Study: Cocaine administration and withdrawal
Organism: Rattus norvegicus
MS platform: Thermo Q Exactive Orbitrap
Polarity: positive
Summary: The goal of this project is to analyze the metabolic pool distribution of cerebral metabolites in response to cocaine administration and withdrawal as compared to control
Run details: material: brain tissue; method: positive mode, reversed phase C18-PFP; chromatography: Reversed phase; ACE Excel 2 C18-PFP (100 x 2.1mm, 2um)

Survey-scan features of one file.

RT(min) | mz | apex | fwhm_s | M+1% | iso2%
3.12 | 749.1 | 5.5e4 | 5 | - | -
3.12 | 615.1 | 4.7e4 | 4 | - | -
3.12 | 748.3 | 4.7e4 | 5 | - | -
3.12 | 682.5 | 4.5e4 | 4 | - | -
3.12 | 821.6 | 4.5e4 | 6 | - | -
3.12 | 848.7 | 4.0e4 | 2 | - | -
3.12 | 755.4 | 4.0e4 | 6 | - | -
3.12 | 648.2 | 3.6e4 | 3 | - | -
3.12 | 818.0 | 3.5e4 | 8 | - | -
3.12 | 703.2 | 3.5e4 | 2 | - | -
3.12 | 637.6 | 3.3e4 | 5 | - | -
3.12 | 834.9 | 3.2e4 | 4 | - | -
3.12 | 246.1 | 3.1e4 | 6 | - | -
3.12 | 923.0 | 3.0e4 | 3 | - | -
3.12 | 653.2 | 2.9e4 | 7 | - | -
3.12 | 934.1 | 2.9e4 | 3 | - | -
3.12 | 695.0 | 1.2e5 | 4 | - | -
3.12 | 773.5 | 7.7e4 | 4 | - | -
3.12 | 660.3 | 5.2e4 | 3 | - | -
3.12 | 293.2 | 5.2e4 | 2 | - | -
3.12 | 845.3 | 5.1e4 | 4 | - | -
3.12 | 619.1 | 5.1e4 | 5 | - | -
3.12 | 925.7 | 5.0e4 | 3 | - | -
3.12 | 768.5 | 4.7e4 | 5 | - | -
3.12 | 780.3 | 4.6e4 | 3 | - | -
3.12 | 304.1 | 4.0e4 | 2 | - | -
3.12 | 963.1 | 3.4e4 | 1 | - | -
3.12 | 158.3 | 3.4e4 | 3 | - | -
3.12 | 832.3 | 3.3e4 | 3 | - | -
3.12 | 859.8 | 3.3e4 | 11 | - | -
3.12 | 896.7 | 3.3e4 | 4 | - | -
3.12 | 647.1 | 2.9e4 | 4 | - | -
3.12 | 573.5 | 2.9e4 | 3 | - | -
3.12 | 568.7 | 2.8e4 | 3 | - | -
3.13 | 770.6 | 9.2e4 | 7 | - | -
3.13 | 759.8 | 8.6e4 | 2 | - | -
3.13 | 781.7 | 4.8e4 | 4 | 75 | -
3.13 | 502.2 | 4.5e4 | 3 | - | -
3.13 | 872.7 | 4.3e4 | 4 | - | -
3.13 | 724.8 | 4.0e4 | 4 | - | -
3.13 | 914.5 | 3.6e4 | 4 | - | -
3.13 | 882.4 | 3.5e4 | 7 | - | -
3.13 | 905.6 | 3.2e4 | 3 | - | -
3.13 | 565.1 | 3.0e4 | 2 | - | -
3.14 | 540.3 | 7.3e4 | 3 | 37 | -
3.14 | 664.4 | 3.9e4 | 5 | - | -
3.14 | 597.6 | 3.8e4 | 3 | - | -
3.14 | 596.9 | 3.8e4 | 4 | - | -
3.14 | 850.2 | 3.5e4 | 7 | - | -
3.14 | 711.8 | 3.3e4 | 5 | - | -
3.15 | 681.0 | 6.1e4 | 2 | - | -
3.15 | 717.2 | 5.3e4 | 4 | - | -
3.15 | 594.4 | 5.1e4 | 2 | - | -
3.15 | 561.6 | 4.4e4 | 3 | - | -
3.15 | 728.4 | 4.2e4 | 5 | - | -
3.15 | 737.6 | 2.8e4 | 2 | - | -
3.15 | 277.2 | 9.2e4 | 3 | 26 | -
3.15 | 294.0 | 5.5e4 | 3 | - | -
3.15 | 705.6 | 5.3e4 | 2 | - | -
3.15 | 779.8 | 4.0e4 | 2 | - | -
3.15 | 228.1 | 4.0e4 | 4 | - | -
3.15 | 143.2 | 3.6e4 | 25 | - | -
3.15 | 679.7 | 3.0e4 | 6 | - | -
3.15 | 967.0 | 2.8e4 | 3 | - | -
3.16 | 839.1 | 6.8e4 | 2 | - | -
3.16 | 644.9 | 3.9e4 | 5 | - | -
3.16 | 970.0 | 3.0e4 | 4 | - | -
3.16 | 789.6 | 2.9e4 | 2 | - | -
3.17 | 769.5 | 8.4e4 | 2 | - | -
3.17 | 826.5 | 5.7e4 | 8 | - | -
3.17 | 602.9 | 5.6e4 | 4 | 41 | -
3.17 | 359.2 | 3.9e4 | 3 | - | -
3.17 | 715.7 | 3.6e4 | 4 | - | -
3.17 | 981.7 | 3.2e4 | 6 | - | -
3.17 | 815.8 | 1.2e5 | 2 | - | -
3.17 | 525.5 | 4.7e4 | 2 | - | -
3.17 | 725.8 | 3.8e4 | 3 | - | -
3.17 | 503.3 | 3.6e4 | 2 | - | -
3.17 | 891.4 | 3.1e4 | 5 | - | -
3.17 | 908.1 | 3.1e4 | 3 | - | -
3.17 | 874.3 | 3.1e4 | 5 | - | -
3.17 | 623.6 | 2.8e4 | 7 | - | -
3.18 | 792.3 | 8.1e4 | 3 | 22 | -
3.18 | 599.1 | 4.7e4 | 3 | - | -
3.18 | 661.5 | 4.5e4 | 3 | - | -
3.18 | 915.3 | 4.1e4 | 4 | - | -
3.18 | 881.5 | 4.1e4 | 3 | - | -
3.18 | 628.9 | 3.0e4 | 2 | - | -
3.18 | 755.0 | 3.0e4 | 7 | - | -
3.18 | 515.9 | 2.8e4 | 5 | - | -
3.18 | 807.1 | 2.8e4 | 6 | - | -
3.19 | 815.5 | 9.6e4 | 3 | 50 | -
3.19 | 792.0 | 7.8e4 | 5 | - | -
3.19 | 721.2 | 7.3e4 | 5 | - | -
3.19 | 816.2 | 7.2e4 | 2 | - | -
3.19 | 708.1 | 5.4e4 | 5 | - | -
3.19 | 582.6 | 5.1e4 | 2 | - | -
3.19 | 361.1 | 4.5e4 | 2 | - | -
3.19 | 712.7 | 4.5e4 | 3 | - | -
3.19 | 786.5 | 4.3e4 | 3 | - | -
3.19 | 733.2 | 3.8e4 | 7 | - | -
3.19 | 232.1 | 3.4e4 | 4 | - | -
3.19 | 907.6 | 3.2e4 | 6 | - | -
3.19 | 191.1 | 3.2e4 | 19 | - | -
3.19 | 917.8 | 3.1e4 | 2 | 54 | -
3.19 | 942.2 | 3.0e4 | 4 | - | -
3.19 | 760.8 | 2.8e4 | 5 | - | -
3.19 | 174.2 | 6.2e4 | 3 | - | -
3.19 | 587.9 | 5.4e4 | 3 | - | -
3.19 | 914.7 | 4.6e4 | 4 | - | -
3.19 | 698.0 | 4.2e4 | 4 | - | -
3.19 | 362.2 | 3.5e4 | 3 | - | -
3.19 | 313.2 | 3.2e4 | 3 | - | -
3.19 | 912.5 | 3.0e4 | 5 | - | -
3.19 | 913.3 | 2.8e4 | 8 | - | -
3.20 | 729.6 | 6.8e4 | 4 | 46 | -
3.20 | 726.8 | 5.4e4 | 5 | - | -
3.20 | 704.5 | 5.2e4 | 4 | - | -
3.20 | 840.3 | 4.3e4 | 3 | - | -
3.20 | 941.5 | 4.2e4 | 3 | - | -
3.20 | 775.8 | 4.1e4 | 2 | - | -
3.20 | 612.0 | 4.1e4 | 3 | - | -
3.20 | 904.4 | 4.1e4 | 3 | - | -
3.20 | 751.3 | 3.7e4 | 5 | - | -
3.20 | 250.2 | 3.6e4 | 2 | - | -
3.20 | 759.0 | 3.3e4 | 4 | - | -
3.20 | 176.1 | 3.2e4 | 12 | - | -
3.20 | 370.3 | 3.0e4 | 3 | - | -
3.21 | 763.5 | 1.2e5 | 3 | - | -
3.21 | 730.1 | 7.5e4 | 4 | - | -
3.21 | 706.5 | 5.0e4 | 4 | 36 | -
3.21 | 940.5 | 4.3e4 | 4 | - | -
3.21 | 92.5 | 3.5e4 | 4 | - | -
3.21 | 943.8 | 3.4e4 | 8 | - | -
3.21 | 777.4 | 3.3e4 | 2 | - | -
3.21 | 602.6 | 3.3e4 | 4 | - | -
3.21 | 932.0 | 3.1e4 | 6 | - | -
3.21 | 784.9 | 3.1e4 | 2 | - | -
3.21 | 798.8 | 2.9e4 | 2 | - | -
3.21 | 988.3 | 2.9e4 | 3 | 76 | -
3.21 | 725.3 | 2.9e4 | 5 | - | -
3.21 | 513.9 | 2.9e4 | 4 | - | -
3.21 | 897.9 | 1.2e5 | 2 | - | -
3.21 | 718.5 | 9.2e4 | 4 | - | -
3.21 | 727.3 | 5.3e4 | 3 | - | -
3.21 | 495.2 | 4.7e4 | 3 | - | -
3.21 | 911.6 | 4.1e4 | 5 | - | -
3.21 | 664.3 | 3.7e4 | 5 | 41 | -
3.21 | 913.9 | 3.7e4 | 2 | - | -
3.21 | 206.2 | 3.6e4 | 7 | - | -
3.21 | 710.0 | 3.5e4 | 3 | - | -
3.21 | 496.2 | 3.4e4 | 3 | - | -
3.21 | 604.5 | 3.3e4 | 2 | - | -
3.21 | 808.4 | 2.9e4 | 4 | - | -
3.22 | 714.4 | 5.7e4 | 4 | - | -
3.22 | 761.3 | 3.7e4 | 5 | - | -
3.22 | 678.3 | 3.5e4 | 3 | - | -
3.22 | 929.0 | 3.0e4 | 3 | - | -
3.22 | 813.6 | 2.8e4 | 3 | - | -
3.23 | 892.6 | 9.6e4 | 3 | - | -
3.23 | 633.2 | 6.2e4 | 2 | 35 | -
3.23 | 315.2 | 6.0e4 | 3 | - | -
3.23 | 223.1 | 5.5e4 | 3 | - | -
3.23 | 743.4 | 5.4e4 | 3 | 62 | -
3.23 | 316.2 | 4.0e4 | 2 | - | -
3.23 | 792.9 | 3.0e4 | 6 | - | -
3.24 | 791.0 | 5.6e4 | 4 | - | -
3.24 | 550.3 | 4.4e4 | 2 | - | -
3.24 | 761.8 | 3.3e4 | 5 | - | -
3.24 | 996.6 | 2.9e4 | 3 | 52 | -
3.24 | 747.1 | 2.8e4 | 9 | - | -
3.24 | 860.7 | 1.2e5 | 2 | - | -
3.24 | 723.3 | 6.6e4 | 7 | - | -
3.24 | 994.1 | 4.9e4 | 2 | - | -
3.24 | 746.0 | 3.6e4 | 5 | - | -
3.24 | 872.6 | 3.2e4 | 4 | - | -
3.24 | 813.0 | 2.9e4 | 3 | - | -
3.25 | 753.0 | 9.4e4 | 2 | - | -
3.25 | 666.7 | 8.2e4 | 3 | 45 | -
3.25 | 902.7 | 7.5e4 | 2 | 62 | -
3.25 | 194.1 | 7.2e4 | 3 | - | -
3.25 | 861.1 | 6.1e4 | 3 | 34 | -
3.25 | 688.7 | 5.8e4 | 3 | 59 | -
3.25 | 177.0 | 4.7e4 | 14 | - | -
3.25 | 752.1 | 3.4e4 | 3 | - | -
3.25 | 840.9 | 3.1e4 | 5 | - | -
3.26 | 901.1 | 5.7e4 | 3 | - | -
3.26 | 621.5 | 5.4e4 | 3 | - | -
3.26 | 207.0 | 3.8e4 | 6 | - | -
3.26 | 715.4 | 3.2e4 | 7 | - | -
3.26 | 328.2 | 2.9e4 | 3 | - | -
3.26 | 248.1 | 1.0e5 | 2 | 22 | -
3.26 | 732.7 | 7.0e4 | 3 | 51 | -
3.26 | 119.1 | 6.6e4 | 57 | - | -
3.26 | 759.4 | 4.9e4 | 4 | 53 | -
3.26 | 731.2 | 4.4e4 | 2 | - | -
3.26 | 512.4 | 3.4e4 | 2 | - | -
3.26 | 247.3 | 3.2e4 | 2 | - | -
3.27 | 763.9 | 4.1e4 | 3 | - | -
3.27 | 622.5 | 3.6e4 | 2 | - | -
